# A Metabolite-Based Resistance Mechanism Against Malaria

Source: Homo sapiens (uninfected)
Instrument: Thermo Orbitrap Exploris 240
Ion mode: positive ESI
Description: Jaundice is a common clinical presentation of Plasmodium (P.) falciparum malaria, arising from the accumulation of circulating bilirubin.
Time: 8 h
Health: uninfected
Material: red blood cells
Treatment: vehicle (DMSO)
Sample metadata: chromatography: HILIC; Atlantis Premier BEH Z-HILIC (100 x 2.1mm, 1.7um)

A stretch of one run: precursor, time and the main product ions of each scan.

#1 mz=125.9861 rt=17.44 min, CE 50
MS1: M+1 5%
Ion m/z	Abund
108.0444	100.00
66.5007	44.68
48.7680	43.82
84.9596	43.31
95.7309	42.46
54.8764	40.11

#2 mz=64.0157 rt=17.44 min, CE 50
Ion m/z	Abund
44.7648	100.00
51.5228	98.24
42.8693	96.19
50.3285	80.91

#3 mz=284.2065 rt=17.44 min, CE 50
Ion m/z	Abund
135.0911	100.00
65.3098	98.97
182.5042	98.54
126.1947	98.14
95.6722	97.07
217.6026	93.12

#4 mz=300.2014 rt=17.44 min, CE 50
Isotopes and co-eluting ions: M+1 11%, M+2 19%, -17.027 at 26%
Ion m/z	Abund
138.8152	100.00
204.9478	99.37
192.9956	97.12
73.0816	82.67

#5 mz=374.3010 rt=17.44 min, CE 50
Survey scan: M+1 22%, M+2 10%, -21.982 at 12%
Ion m/z	Abund
228.4216	100.00
145.1326	87.45
95.2081	79.49
198.2190	78.96
152.2439	75.68
133.2588	73.68
70.3817	72.31
88.5596	71.24
102.4147	70.75
108.2716	68.65

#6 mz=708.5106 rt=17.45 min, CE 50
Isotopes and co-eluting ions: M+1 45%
Ion m/z	Abund
495.2648	100.00
327.0779	93.02
551.3292	89.01
439.2048	59.33
607.3956	51.51
383.1432	34.99
287.7986	27.73
169.9826	27.66
613.5098	24.96
346.6702	24.08

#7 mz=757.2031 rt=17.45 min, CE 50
Ion m/z	Abund
110.0713	100.00
84.0807	98.39
86.0974	83.64
453.5159	79.39
239.9343	79.15
290.2324	77.73
699.0757	75.05
612.6149	70.36

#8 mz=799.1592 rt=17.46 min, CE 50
Ion m/z	Abund
638.6467	100.00
548.1724	97.23
413.0121	92.81
447.1734	72.72

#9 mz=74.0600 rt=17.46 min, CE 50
Ion m/z	Abund
46.0651	100.00
74.0601	5.31

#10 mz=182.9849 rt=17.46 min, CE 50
Ion m/z	Abund
113.9640	100.00
98.9844	95.85
97.9692	82.08
71.4948	75.93
49.8351	71.68
82.8576	71.19
51.7529	70.26

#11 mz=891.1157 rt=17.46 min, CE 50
Ion m/z	Abund
888.3076	100.00
595.2620	90.28
575.7432	78.42
614.6727	74.07

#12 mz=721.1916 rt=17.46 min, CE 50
Ion m/z	Abund
316.2834	100.00
89.0040	97.56
82.9745	91.16
101.0575	86.47

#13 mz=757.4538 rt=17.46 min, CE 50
Ion m/z	Abund
84.0807	100.00
110.0709	96.63
608.9129	76.37
94.6110	69.92

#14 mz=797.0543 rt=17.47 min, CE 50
Ion m/z	Abund
423.1285	100.00
634.8207	95.60

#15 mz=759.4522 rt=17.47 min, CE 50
Ion m/z	Abund
110.0715	100.00
84.0807	62.60
153.3678	41.53
535.3790	40.97
104.5823	40.43
126.5991	37.79

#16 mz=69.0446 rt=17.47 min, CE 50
Ion m/z	Abund
69.0447	100.00
44.5804	10.75
44.3646	9.48
51.4828	8.87

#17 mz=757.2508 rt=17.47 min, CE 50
Ion m/z	Abund
110.0715	100.00
249.0918	52.88
558.9700	51.95
619.4272	51.37
316.1414	48.27
568.2687	47.17
119.9274	47.09
288.0652	46.48
292.9611	46.24
153.1950	45.97

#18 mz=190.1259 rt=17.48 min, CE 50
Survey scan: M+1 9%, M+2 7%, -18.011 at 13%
Ion m/z	Abund
190.1289	100.00
57.0700	82.42
56.9408	72.71
182.8083	70.85

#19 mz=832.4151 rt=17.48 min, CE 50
Ion m/z	Abund
646.6355	100.00
95.9797	75.54
120.0809	70.70
332.7341	69.43

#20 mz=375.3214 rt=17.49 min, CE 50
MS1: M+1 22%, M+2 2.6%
Ion m/z	Abund
172.8892	100.00
94.7407	91.11
81.8494	78.52

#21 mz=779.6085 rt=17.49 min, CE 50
Ion m/z	Abund
512.5168	100.00
441.7422	69.60

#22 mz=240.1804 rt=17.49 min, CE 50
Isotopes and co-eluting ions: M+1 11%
Ion m/z	Abund
129.1190	100.00
139.1543	99.51
83.8935	95.02
53.0639	93.36

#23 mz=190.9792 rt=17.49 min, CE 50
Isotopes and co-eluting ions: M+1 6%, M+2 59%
Ion m/z	Abund
105.9632	100.00
66.0370	45.29
59.7117	35.30
130.9969	33.45
46.2181	33.20
58.8010	30.86

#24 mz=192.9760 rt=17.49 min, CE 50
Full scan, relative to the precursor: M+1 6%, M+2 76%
Ion m/z	Abund
89.4041	100.00
90.3143	94.92
94.4612	90.48
84.0858	83.98

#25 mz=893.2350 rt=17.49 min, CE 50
Ion m/z	Abund
110.0714	100.00
541.4732	42.53
129.1031	41.75
96.4056	39.82

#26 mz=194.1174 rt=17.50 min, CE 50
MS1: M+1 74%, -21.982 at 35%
Ion m/z	Abund
135.0442	100.00
194.1183	44.46
58.0652	31.05
107.0494	21.09
78.9373	7.88

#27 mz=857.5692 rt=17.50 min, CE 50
Ion m/z	Abund
5916.1523	100.00
1001.2422	98.68

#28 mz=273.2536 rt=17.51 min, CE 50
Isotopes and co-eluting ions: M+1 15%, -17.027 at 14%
Ion m/z	Abund
67.9956	100.00
152.9151	96.97
76.3769	92.63
99.9127	92.24
50.1605	91.06
54.1134	88.38

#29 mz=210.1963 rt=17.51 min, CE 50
Ion m/z	Abund
59.9898	100.00
77.0592	91.36
116.2668	90.53
148.2858	87.45
124.2403	86.62

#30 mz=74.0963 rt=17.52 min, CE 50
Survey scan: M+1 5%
Ion m/z	Abund
74.0964	100.00
46.0651	11.15

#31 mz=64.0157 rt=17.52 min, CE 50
Ion m/z	Abund
44.1534	100.00
40.6162	93.16
61.8012	83.11
40.4841	80.27
57.7212	78.08

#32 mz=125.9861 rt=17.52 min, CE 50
Ion m/z	Abund
108.0444	100.00
81.9338	41.36
84.9597	38.26

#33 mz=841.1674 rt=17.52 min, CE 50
Ion m/z	Abund
110.0713	100.00
129.1023	60.25
392.6206	48.27
155.5986	40.92
156.3252	39.04
371.8745	38.82

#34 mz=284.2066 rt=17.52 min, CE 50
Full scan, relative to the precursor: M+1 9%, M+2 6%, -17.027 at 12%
Ion m/z	Abund
207.0528	100.00
149.5493	87.55
134.7032	85.84
90.7884	81.20
281.4277	80.52
121.7631	78.96

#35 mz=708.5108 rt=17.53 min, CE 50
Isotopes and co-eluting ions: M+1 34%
Ion m/z	Abund
495.2627	100.00
327.0782	80.18
551.3318	79.79
383.1404	73.14
439.2039	64.26
607.3902	46.66
100.0507	25.02
150.8287	23.18
77.0821	21.22
95.8840	21.19

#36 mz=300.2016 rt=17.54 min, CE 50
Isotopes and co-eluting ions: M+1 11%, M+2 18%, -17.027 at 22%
Ion m/z	Abund
123.4247	100.00
86.0120	81.54
164.8521	61.13

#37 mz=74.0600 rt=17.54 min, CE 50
Ion m/z	Abund
46.0650	100.00

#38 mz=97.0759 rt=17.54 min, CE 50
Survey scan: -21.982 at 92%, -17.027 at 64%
Ion m/z	Abund
97.0759	100.00
56.3548	10.47

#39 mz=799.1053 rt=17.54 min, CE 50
Ion m/z	Abund
172.4456	100.00
91.8358	95.70
181.4291	91.60

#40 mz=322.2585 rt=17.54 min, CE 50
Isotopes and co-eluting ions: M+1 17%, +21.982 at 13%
Ion m/z	Abund
276.3608	100.00
67.3444	92.77
97.1829	88.48
55.0378	86.28
87.0854	85.94
88.9107	82.96
86.7074	82.81
92.8164	81.10

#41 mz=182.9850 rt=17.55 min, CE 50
Ion m/z	Abund
98.9841	100.00
58.3489	75.93
168.7882	75.00
75.6499	71.63
157.5881	71.39
55.9524	69.43
56.5050	68.90
53.4189	64.01
42.5609	60.16

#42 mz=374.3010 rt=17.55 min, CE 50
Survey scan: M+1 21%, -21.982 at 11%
Ion m/z	Abund
249.6260	100.00
110.1097	96.53
103.3123	95.95
93.8367	92.09
238.4608	88.33
80.0776	86.67
336.0872	84.81

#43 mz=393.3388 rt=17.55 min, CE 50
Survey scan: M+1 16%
Ion m/z	Abund
322.2532	100.00
139.2868	31.91
314.1778	27.76
133.2012	27.15
141.2831	26.44
183.4821	25.83
51.8788	25.10
150.1721	24.74

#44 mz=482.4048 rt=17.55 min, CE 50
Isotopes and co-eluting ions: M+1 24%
Ion m/z	Abund
89.0597	100.00
56.8320	69.38
70.1748	68.85
61.1670	64.55
132.1160	63.72

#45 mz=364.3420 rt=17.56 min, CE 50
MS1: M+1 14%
Ion m/z	Abund
107.3392	100.00
58.5888	92.19
229.3916	85.50
70.0688	77.69
261.3119	76.90
103.8227	74.41

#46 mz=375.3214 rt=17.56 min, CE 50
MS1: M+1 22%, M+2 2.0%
Ion m/z	Abund
112.2377	100.00
231.8685	93.95
216.6434	89.70
137.0318	86.38
101.1291	84.81
105.8386	77.29
53.3977	73.93

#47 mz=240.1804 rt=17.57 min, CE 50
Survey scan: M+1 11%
Ion m/z	Abund
98.3660	100.00
134.4132	93.16
104.2596	92.92
132.7748	90.28
215.7999	87.45
102.6929	77.73
57.6329	74.71

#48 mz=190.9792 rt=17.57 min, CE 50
Ion m/z	Abund
105.9630	100.00
47.0663	45.12
86.1919	44.17
61.6656	38.38
62.6342	35.79

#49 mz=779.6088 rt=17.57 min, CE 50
Ion m/z	Abund
3403.5471	100.00
912.2239	81.54

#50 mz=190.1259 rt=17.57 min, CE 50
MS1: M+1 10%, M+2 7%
Ion m/z	Abund
190.1274	100.00
78.0008	72.95
44.0063	69.04
80.0443	65.38

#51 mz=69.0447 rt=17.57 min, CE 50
Ion m/z	Abund
69.0446	100.00
57.5075	13.11
64.3630	12.59
50.1882	10.63

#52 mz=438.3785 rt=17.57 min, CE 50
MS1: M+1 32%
Ion m/z	Abund
89.0600	100.00
396.8676	86.28
85.0627	78.08
114.9111	77.54

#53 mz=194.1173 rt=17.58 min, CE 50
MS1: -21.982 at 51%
Ion m/z	Abund
135.0441	100.00
194.1177	67.58
58.0652	33.13
107.0496	29.96
133.8211	10.40

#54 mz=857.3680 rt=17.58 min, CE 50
Ion m/z	Abund
769.4556	100.00
823.9959	94.46
709.9615	90.34
433.1885	88.75
604.4539	87.93
572.0324	86.40
665.4271	82.92
740.9025	82.57
486.4001	80.62
554.0685	78.50

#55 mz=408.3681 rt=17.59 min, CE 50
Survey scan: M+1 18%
Ion m/z	Abund
118.6497	100.00
207.4706	96.92
90.0517	92.43
356.3009	90.04
235.3182	87.35
86.1644	85.74
75.3913	83.98
68.3797	83.20
220.7297	81.84
71.5660	80.62

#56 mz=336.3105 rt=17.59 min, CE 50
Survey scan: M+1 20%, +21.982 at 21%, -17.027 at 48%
Ion m/z	Abund
98.5510	100.00
62.3358	95.51
90.2218	95.41
131.2594	88.18

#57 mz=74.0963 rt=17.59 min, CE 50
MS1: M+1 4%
Ion m/z	Abund
74.0964	100.00
46.0650	10.69

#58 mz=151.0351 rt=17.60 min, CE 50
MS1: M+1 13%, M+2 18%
Ion m/z	Abund
45.0335	100.00
82.0136	59.81
128.0195	48.05
86.9930	33.86
68.9820	33.03
100.0246	32.71

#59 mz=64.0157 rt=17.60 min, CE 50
Ion m/z	Abund
40.5324	100.00
57.1750	98.85
58.6999	97.45
46.6194	97.20
60.3845	94.71
45.4579	94.21
47.8857	94.21
46.3667	93.66
42.8628	90.06
54.4972	88.86

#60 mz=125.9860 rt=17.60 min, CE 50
Ion m/z	Abund
108.0450	100.00
64.4660	51.95
74.4688	44.21
